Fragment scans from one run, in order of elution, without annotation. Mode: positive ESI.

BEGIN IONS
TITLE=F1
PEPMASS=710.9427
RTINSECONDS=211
708.423 100
707.922 87
708.923 76
709.427 44
709.037 40
129.102 31
709.374 28
239.152 24
95.051 23
525.283 22
709.199 20
201.125 20
570.323 20
248.160 20
481.259 19
216.133 19
613.341 18
373.174 17
251.150 17
393.219 17
159.089 17
636.392 17
155.068 16
325.186 16
698.521 16
244.095 15
365.134 15
214.157 15
399.081 15
282.144 15
253.165 14
200.143 13
345.122 13
504.515 13
704.645 13
END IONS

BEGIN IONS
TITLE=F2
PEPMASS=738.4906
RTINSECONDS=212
133.085 100
729.944 49
730.930 41
177.112 39
437.229 38
732.418 34
481.266 26
287.148 23
569.310 21
730.436 21
732.912 20
261.133 18
155.070 18
129.102 16
393.210 16
134.088 15
95.047 15
195.120 15
221.137 15
186.126 14
217.110 14
305.153 14
175.094 13
245.141 13
438.228 13
736.359 13
736.428 13
334.858 13
349.185 13
394.207 13
END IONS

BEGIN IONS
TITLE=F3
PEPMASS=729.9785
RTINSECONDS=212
133.084 100
343.097 33
728.393 31
525.292 29
215.144 26
261.129 26
526.285 26
721.928 25
349.193 24
110.069 23
195.123 23
726.898 23
166.083 22
283.176 22
367.193 22
420.156 21
437.230 21
509.282 21
655.385 21
726.043 20
727.287 20
155.068 19
327.206 19
245.139 19
267.116 19
634.331 18
264.169 17
265.128 17
726.388 17
181.051 17
187.139 17
200.095 17
525.959 17
563.809 17
634.388 17
653.328 17
END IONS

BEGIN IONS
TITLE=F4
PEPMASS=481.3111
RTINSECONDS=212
133.086 100
371.228 48
327.200 39
415.253 34
195.124 31
239.154 28
451.934 24
343.208 23
478.293 22
243.121 21
459.289 21
283.171 19
460.290 19
365.142 17
473.944 17
124.087 16
177.109 16
401.233 16
466.945 16
465.155 16
293.185 15
299.176 15
241.145 15
422.908 15
467.297 14
251.148 14
313.843 14
245.129 13
358.209 13
363.878 13
426.252 13
463.250 13
109.103 12
320.183 12
393.138 12
457.906 12
END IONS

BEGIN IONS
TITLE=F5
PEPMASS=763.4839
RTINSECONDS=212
760.966 100
760.465 72
761.964 61
761.467 53
133.087 45
261.132 43
569.320 34
481.261 32
754.416 31
221.138 30
740.927 29
155.064 27
265.160 27
148.089 26
437.239 26
597.382 26
755.428 26
757.298 26
755.057 25
671.403 24
758.004 24
760.058 24
95.051 22
255.121 22
129.101 20
184.078 20
420.226 20
658.315 20
752.951 20
244.115 19
332.182 19
525.290 19
619.311 19
662.617 19
761.786 19
END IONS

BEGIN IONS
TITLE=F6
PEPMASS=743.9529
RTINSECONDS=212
740.928 100
741.429 78
741.932 33
742.436 27
732.413 17
732.919 11
525.291 9
740.394 9
349.184 6
481.269 6
613.344 5
305.156 5
437.230 5
569.305 5
133.087 4
393.208 4
739.961 4
177.110 4
261.136 4
741.335 4
89.058 4
401.165 4
562.573 4
638.340 4
733.407 4
741.247 4
463.250 4
566.262 3
613.782 3
740.706 3
END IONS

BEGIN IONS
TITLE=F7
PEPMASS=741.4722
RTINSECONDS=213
738.448 100
738.953 70
739.450 38
133.087 27
729.934 15
739.952 13
732.917 12
739.228 11
437.232 10
243.125 10
481.261 9
730.941 9
283.177 9
730.439 8
525.292 8
261.130 7
217.108 7
177.113 6
199.096 6
613.340 6
569.312 6
732.420 5
393.210 5
137.061 5
739.371 5
195.117 5
371.226 5
95.050 4
173.081 4
305.161 4
591.309 4
459.279 4
144.075 4
417.195 4
739.709 4
507.277 4
END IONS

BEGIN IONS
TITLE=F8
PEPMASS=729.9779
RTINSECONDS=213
133.085 100
177.108 89
187.150 77
477.240 70
523.196 62
551.317 62
283.176 59
349.180 59
569.313 54
570.322 54
632.102 54
727.599 52
728.414 50
697.334 48
121.880 46
241.160 46
340.140 46
395.717 46
525.278 46
651.614 46
104.050 45
136.075 45
138.064 45
159.099 45
514.854 45
541.668 45
696.865 45
726.225 45
726.400 45
175.097 43
188.106 43
212.098 43
611.356 43
716.363 43
186.109 41
533.188 41
END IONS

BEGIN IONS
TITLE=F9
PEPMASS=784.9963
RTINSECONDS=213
782.472 100
782.973 83
783.480 48
133.086 22
201.123 17
349.185 17
131.070 15
782.388 14
260.104 14
776.450 13
240.094 12
217.133 12
305.165 12
613.337 12
743.906 12
481.267 11
525.284 11
614.225 11
287.152 11
569.307 10
526.265 10
776.874 10
227.068 10
437.237 10
467.267 10
597.591 10
754.134 10
769.422 10
210.125 9
223.110 9
242.088 9
415.252 9
445.245 9
744.398 9
371.231 9
470.323 9
END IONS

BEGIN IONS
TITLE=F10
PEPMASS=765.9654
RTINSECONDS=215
762.941 100
763.443 72
763.939 44
762.406 26
764.450 16
133.086 15
437.240 13
762.479 11
305.158 9
349.188 9
155.068 7
393.212 7
419.216 7
613.338 6
481.265 6
525.290 6
761.439 6
761.972 6
243.125 6
569.311 6
754.416 6
744.463 6
722.575 5
315.207 5
755.441 5
635.318 5
673.403 5
384.150 5
535.159 5
657.368 5
729.722 5
99.046 4
445.816 4
609.298 4
624.835 4
END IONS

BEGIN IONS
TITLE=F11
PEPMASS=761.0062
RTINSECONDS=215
181.049 100
133.086 84
343.104 49
177.111 47
751.945 46
393.209 43
401.157 34
525.291 34
305.153 30
344.107 30
199.059 27
265.109 27
137.057 25
283.170 25
759.440 24
657.363 23
752.932 23
754.423 23
309.162 22
438.235 22
481.258 22
155.070 21
199.094 20
221.139 20
419.173 20
709.398 20
437.233 19
182.051 19
325.115 19
701.396 19
287.153 18
591.305 18
748.456 18
757.408 18
159.079 17
608.704 17
END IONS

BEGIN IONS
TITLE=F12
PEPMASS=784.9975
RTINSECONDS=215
782.977 100
782.474 93
783.484 60
133.085 47
773.958 22
525.288 18
481.258 15
393.207 13
776.938 12
134.088 11
131.071 9
287.149 9
783.291 9
157.086 9
245.130 9
437.232 9
774.471 9
261.128 8
177.111 8
569.314 8
775.471 8
195.118 7
283.175 7
419.226 7
613.346 7
394.208 7
309.186 7
331.168 7
659.392 7
111.043 6
178.115 6
776.446 6
337.216 6
487.166 6
746.151 6
199.097 6
END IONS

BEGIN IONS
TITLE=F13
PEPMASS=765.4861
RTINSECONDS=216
763.443 100
133.086 78
762.943 76
283.167 54
762.412 37
763.942 32
177.114 23
307.169 22
482.269 22
125.061 20
761.465 19
743.444 19
284.182 18
463.234 18
327.201 17
481.263 17
403.161 17
569.326 16
613.338 16
355.197 15
688.365 15
173.085 14
240.097 14
491.203 14
295.047 14
407.201 14
100.048 13
117.109 13
137.058 13
237.072 13
320.165 13
426.283 13
464.232 13
525.297 13
756.484 13
762.313 13
END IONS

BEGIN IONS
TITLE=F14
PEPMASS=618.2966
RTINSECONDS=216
542.918 100
343.871 97
615.247 97
541.807 93
385.138 90
503.970 87
301.050 83
317.102 83
616.312 83
263.147 80
283.167 80
575.377 80
606.778 80
315.080 77
590.024 77
593.007 77
205.087 73
223.152 73
473.294 73
107.049 70
187.114 70
240.093 70
363.181 70
384.202 70
548.719 70
109.029 67
159.094 67
177.116 67
282.834 67
328.215 67
334.211 67
560.749 67
595.033 67
615.754 67
174.062 63
197.114 63
END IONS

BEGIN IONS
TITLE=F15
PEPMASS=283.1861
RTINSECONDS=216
107.049 100
133.064 17
189.129 17
108.052 13
190.130 11
223.094 9
147.081 8
211.073 7
117.091 5
166.075 5
207.133 4
229.209 4
98.979 4
147.113 4
191.161 4
213.093 4
109.031 4
123.079 4
170.070 4
209.190 4
265.160 4
266.178 4
111.078 4
195.104 4
267.191 4
133.099 4
177.158 4
191.136 4
218.084 4
228.037 4
231.179 4
241.071 4
251.122 4
265.125 4
117.071 4
154.903 4
END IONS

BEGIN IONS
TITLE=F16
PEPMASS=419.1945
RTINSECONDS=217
205.086 100
217.086 52
235.097 44
383.148 40
265.108 34
173.060 32
401.161 31
167.071 28
331.114 23
330.106 23
145.064 21
190.063 20
223.100 16
351.124 15
206.089 13
247.094 13
266.112 11
384.154 10
117.070 10
191.069 10
115.055 9
402.165 9
156.058 8
340.126 8
203.070 8
236.101 8
143.049 7
174.064 7
371.148 7
188.100 6
193.083 6
291.102 6
339.126 6
315.085 6
131.051 6
144.056 6
END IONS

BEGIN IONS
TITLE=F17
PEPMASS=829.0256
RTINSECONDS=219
827.003 100
826.502 80
827.502 52
133.084 34
177.113 31
111.043 23
257.154 19
221.137 19
437.244 19
481.261 17
654.378 17
701.398 17
569.321 16
244.143 16
129.105 15
525.288 15
143.073 14
193.129 14
826.400 14
131.069 13
155.067 13
355.118 13
433.737 13
477.925 13
576.369 13
597.353 13
749.908 13
794.679 13
826.003 13
455.743 12
673.258 12
820.451 12
230.165 12
420.262 12
582.999 12
703.132 12
END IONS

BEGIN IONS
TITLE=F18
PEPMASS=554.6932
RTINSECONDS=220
133.087 100
552.993 98
551.326 67
221.133 66
503.310 63
401.890 56
547.637 55
551.669 55
371.229 50
189.124 48
262.136 43
387.225 43
545.665 42
177.111 41
520.329 41
540.668 38
460.940 36
547.332 36
413.105 35
309.158 33
343.193 33
135.049 31
265.168 31
305.176 31
527.140 31
99.044 30
393.200 30
517.155 30
541.256 30
545.997 30
131.072 29
357.877 29
382.212 29
402.907 29
508.538 29
518.322 29
END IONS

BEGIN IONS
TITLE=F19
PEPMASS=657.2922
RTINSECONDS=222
181.050 100
343.100 59
199.062 16
153.057 14
241.068 13
182.054 12
327.175 10
363.156 10
189.088 9
297.148 9
365.133 8
149.058 8
321.147 8
653.331 7
213.094 7
140.048 7
301.101 7
314.121 7
104.061 6
525.166 6
553.340 6
108.053 6
135.086 6
183.062 6
316.147 6
327.204 6
125.057 6
171.067 6
465.270 6
594.097 6
121.064 6
133.060 6
133.086 6
138.024 6
284.092 6
320.197 6
END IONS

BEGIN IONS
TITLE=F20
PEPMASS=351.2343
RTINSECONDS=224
349.194 100
349.160 58
152.115 41
133.103 38
315.203 38
331.168 38
134.107 36
187.155 36
335.171 35
261.084 33
286.147 33
113.095 32
187.035 32
191.147 32
233.984 32
247.997 32
317.201 32
333.199 32
105.067 30
259.093 30
286.066 30
305.109 30
139.082 29
169.121 29
183.104 29
217.131 29
221.045 29
238.116 29
299.971 29
137.096 26
END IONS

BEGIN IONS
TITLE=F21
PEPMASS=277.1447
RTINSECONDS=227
157.049 100
203.090 14
158.051 13
115.037 12
213.076 10
185.045 10
189.066 7
211.207 7
210.036 7
121.038 6
195.907 6
111.006 6
169.966 6
193.156 6
211.071 6
241.117 6
147.118 5
190.131 5
277.141 4
END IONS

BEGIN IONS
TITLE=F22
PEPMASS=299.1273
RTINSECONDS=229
257.245 100
297.147 88
237.089 79
279.142 63
194.070 51
211.059 51
280.141 42
199.073 34
271.078 27
262.131 27
195.176 26
258.103 26
207.084 24
189.065 23
123.043 22
191.085 21
239.096 20
281.221 20
165.069 19
169.060 19
179.072 19
208.073 19
105.036 19
125.095 19
181.067 19
181.160 19
209.118 19
226.763 19
241.102 19
265.180 19
95.086 18
115.053 18
131.111 18
190.068 18
200.081 18
203.113 18
END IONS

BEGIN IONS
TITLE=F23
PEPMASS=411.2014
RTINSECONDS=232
217.084 100
218.087 19
105.038 6
223.082 6
219.089 4
409.218 3
105.067 3
160.990 3
112.099 3
214.076 3
231.140 3
146.095 2
147.992 2
180.001 2
232.084 2
209.158 2
235.129 2
276.159 2
311.127 2
155.106 2
354.268 2
409.268 2
92.053 2
107.084 2
121.036 2
164.990 2
175.029 2
373.264 2
119.084 2
143.104 2
185.115 2
233.042 2
299.203 2
312.128 2
373.093 2
391.220 2
END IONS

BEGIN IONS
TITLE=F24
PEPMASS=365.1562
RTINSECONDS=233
363.213 100
363.173 87
195.105 43
251.097 37
313.110 35
329.257 35
340.139 34
163.108 32
277.181 32
217.090 29
231.134 29
288.097 29
297.050 29
166.095 28
293.215 28
349.202 22
END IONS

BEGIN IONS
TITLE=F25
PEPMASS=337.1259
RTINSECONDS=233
335.182 100
268.033 46
296.027 45
335.220 45
335.335 39
105.034 35
291.166 35
123.083 31
144.107 31
221.962 31
267.028 31
159.116 30
224.988 30
315.080 30
236.009 28
277.176 28
278.182 28
205.089 27
223.966 27
279.031 27
297.061 27
301.156 27
312.042 27
106.035 26
212.982 26
238.101 26
239.972 26
240.975 26
315.045 26
248.014 22
295.032 19
END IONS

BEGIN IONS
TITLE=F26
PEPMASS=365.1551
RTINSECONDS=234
363.179 100
363.213 98
260.782 71
201.092 60
224.094 57
125.110 55
155.109 55
268.114 55
205.101 52
271.139 52
283.168 52
305.068 52
278.125 50
279.091 50
326.204 50
350.234 50
154.093 48
329.221 48
165.054 45
183.097 45
185.110 45
215.138 45
249.110 45
252.132 45
313.107 45
347.257 45
363.144 45
157.102 36
END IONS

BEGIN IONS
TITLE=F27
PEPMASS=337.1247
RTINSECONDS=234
335.183 100
335.219 91
297.064 40
279.056 32
239.102 31
304.172 31
181.053 29
184.983 27
334.258 27
308.027 26
330.127 26
198.014 24
200.999 24
220.141 24
281.141 24
294.019 24
197.128 22
239.969 22
277.172 22
279.152 21
335.156 18
END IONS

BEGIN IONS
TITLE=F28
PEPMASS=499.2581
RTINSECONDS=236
261.110 100
262.111 16
497.231 12
467.262 7
499.254 7
133.085 6
465.285 5
478.146 5
489.758 5
151.988 5
279.065 5
379.183 5
269.203 5
327.200 5
398.664 5
429.124 5
97.064 5
153.051 5
268.163 5
292.946 5
422.204 5
107.084 4
187.076 4
216.139 4
237.108 4
271.144 4
308.232 4
426.156 4
136.116 4
163.055 4
171.100 4
221.145 4
223.071 4
253.197 4
455.170 4
479.292 4
END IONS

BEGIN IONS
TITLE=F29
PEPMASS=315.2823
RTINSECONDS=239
212.200 100
213.203 21
149.060 20
105.033 10
150.063 6
120.082 5
137.096 4
181.160 4
279.191 4
155.149 4
275.037 4
313.274 4
219.081 4
291.037 4
153.095 4
115.053 4
135.118 4
277.198 4
137.131 3
224.097 3
313.167 3
183.096 3
END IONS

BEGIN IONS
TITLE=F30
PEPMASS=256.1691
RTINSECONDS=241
163.074 100
105.033 31
164.079 22
106.037 5
165.082 4
118.006 3
164.054 3
223.083 3
128.049 3
215.205 3
209.069 3
103.073 3
117.002 3
123.042 3
163.149 3
103.057 3
218.070 3
239.124 2
END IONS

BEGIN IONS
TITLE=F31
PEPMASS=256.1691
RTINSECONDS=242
163.075 100
105.033 24
164.079 13
106.035 3
165.079 3
249.094 3
239.124 3
195.095 2
238.089 2
111.123 2
123.043 2
163.800 2
164.128 2
118.965 2
177.126 2
227.062 2
107.084 2
147.110 2
163.176 2
203.146 2
218.078 2
120.955 2
135.120 2
159.033 2
182.090 2
197.010 2
217.086 2
223.042 2
162.998 2
166.082 2
209.009 2
117.089 1
END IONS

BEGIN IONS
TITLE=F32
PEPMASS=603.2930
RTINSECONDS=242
365.134 100
261.110 41
366.143 15
367.148 11
363.167 10
248.120 9
179.071 8
305.168 7
365.192 7
417.089 7
183.076 7
417.247 7
426.714 7
154.081 7
252.043 7
297.150 7
299.038 7
328.064 7
347.042 7
449.028 7
158.908 7
215.129 7
238.138 7
301.115 7
381.688 7
114.057 6
121.110 6
226.060 6
233.054 6
240.078 6
169.083 6
262.111 6
346.198 6
565.240 6
601.373 6
END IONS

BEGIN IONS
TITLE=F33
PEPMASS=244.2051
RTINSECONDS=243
226.179 100
208.169 19
227.182 15
209.176 13
163.145 11
181.158 10
209.153 9
180.174 9
198.184 8
164.148 6
111.079 5
187.090 5
134.098 4
172.986 4
207.143 4
107.084 4
109.064 4
121.095 4
149.131 4
226.105 4
131.970 4
143.106 4
197.997 4
86.098 4
137.092 4
169.073 4
113.060 4
190.154 4
101.948 3
143.997 3
242.251 3
142.121 3
173.132 3
125.098 3
END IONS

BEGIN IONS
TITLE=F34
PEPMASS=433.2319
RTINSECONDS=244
389.181 100
155.071 94
217.107 79
401.222 65
245.139 47
227.129 42
127.074 36
213.110 35
390.192 34
224.136 33
402.213 31
173.080 30
261.136 28
261.109 27
231.123 26
131.083 23
402.240 23
259.163 22
223.060 21
383.203 21
401.266 21
171.102 21
205.126 21
327.150 21
353.225 21
111.044 20
243.123 20
247.159 20
418.207 20
116.057 19
125.098 19
319.102 19
395.235 19
415.179 19
149.059 18
175.097 18
END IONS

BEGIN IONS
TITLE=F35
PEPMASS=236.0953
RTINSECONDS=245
163.075 100
105.033 37
117.091 12
130.050 3
219.151 3
208.960 3
183.916 2
199.116 2
234.081 2
190.949 2
197.011 2
151.026 2
123.041 2
END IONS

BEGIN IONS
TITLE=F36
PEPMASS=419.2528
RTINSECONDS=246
401.217 100
227.127 72
383.208 49
213.110 35
231.121 34
245.139 26
402.220 25
261.106 16
228.132 13
171.100 12
246.138 12
125.095 12
157.084 11
387.238 10
403.224 9
258.098 9
384.211 8
214.116 6
417.212 6
139.077 6
349.212 5
341.108 5
115.087 5
209.118 5
307.214 5
401.760 5
111.079 5
123.094 5
136.072 5
115.055 4
224.094 4
296.150 4
386.199 4
169.117 4
91.060 4
126.094 4
END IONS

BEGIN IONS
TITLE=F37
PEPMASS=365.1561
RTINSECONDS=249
311.859 100
155.092 93
243.174 93
269.183 86
243.100 82
327.200 82
124.965 79
168.002 79
249.129 79
298.052 79
163.022 75
185.129 75
310.246 75
326.208 75
149.010 71
211.112 71
307.664 71
329.170 71
362.208 71
267.265 68
361.296 68
363.182 50
END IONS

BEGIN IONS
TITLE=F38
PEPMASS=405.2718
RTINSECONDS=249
387.238 100
217.143 31
245.140 27
388.241 25
369.227 23
227.126 18
189.113 14
370.229 10
218.145 8
246.142 8
171.102 6
125.098 4
261.105 4
389.243 4
199.132 4
228.129 4
367.178 3
277.223 3
193.090 3
341.266 2
367.239 2
226.083 2
227.158 2
231.125 2
259.170 2
265.053 2
331.168 2
107.086 2
135.080 2
153.093 2
161.116 2
239.062 2
273.161 2
286.174 2
370.278 2
97.102 2
END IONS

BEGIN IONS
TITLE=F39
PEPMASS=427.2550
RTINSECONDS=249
425.248 100
425.219 87
123.046 41
228.130 40
300.126 33
411.227 33
266.071 31
333.165 31
366.157 31
360.247 30
265.147 29
282.042 29
304.190 29
387.205 29
107.086 27
185.077 27
267.070 27
364.224 27
373.183 27
390.238 27
395.297 27
377.267 24
END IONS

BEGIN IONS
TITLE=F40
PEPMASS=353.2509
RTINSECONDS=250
351.216 100
213.142 50
219.101 48
313.212 46
249.110 44
299.121 44
139.110 42
177.126 42
255.175 42
105.032 40
127.076 40
161.097 40
200.072 40
215.132 40
223.104 40
351.175 31
333.205 27
END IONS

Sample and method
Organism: Homo sapiens
Instrument: maXis
Material: skin swab
Data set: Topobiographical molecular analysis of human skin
